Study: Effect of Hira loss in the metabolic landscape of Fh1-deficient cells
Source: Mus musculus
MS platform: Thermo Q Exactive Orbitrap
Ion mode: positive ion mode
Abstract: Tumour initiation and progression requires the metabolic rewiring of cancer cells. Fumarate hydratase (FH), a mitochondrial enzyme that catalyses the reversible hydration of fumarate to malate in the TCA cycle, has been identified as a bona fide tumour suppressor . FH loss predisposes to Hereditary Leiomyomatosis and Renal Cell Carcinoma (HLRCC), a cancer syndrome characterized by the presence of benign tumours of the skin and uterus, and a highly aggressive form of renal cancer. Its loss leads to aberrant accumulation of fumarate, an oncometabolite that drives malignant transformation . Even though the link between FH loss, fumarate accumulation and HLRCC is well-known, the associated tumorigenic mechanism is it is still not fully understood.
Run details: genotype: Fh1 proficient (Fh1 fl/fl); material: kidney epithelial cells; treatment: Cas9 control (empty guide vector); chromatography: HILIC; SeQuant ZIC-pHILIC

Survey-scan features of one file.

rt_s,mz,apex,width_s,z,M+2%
1348,101.071,9.3e6,27,-,-
1348,112.087,5.4e6,17,-,-
1367,112.087,5.4e6,15,-,-
1381,101.071,1.3e7,41,-,-
1381,112.087,6.8e6,30,-,-
1381,104.071,5.1e6,70,-,-
1420,101.071,1.2e7,41,-,-
1443,101.071,1.7e7,5,-,-
1443,112.087,8.3e6,70,-,-
1443,83.060,8.3e6,118,-,-
1443,104.071,6.4e6,72,-,-
1443,95.060,5.2e6,109,-,-
1443,79.021,2.9e6,8,-,-
1471,101.071,1.4e7,29,-,-
1496,104.071,4.6e6,5,-,-
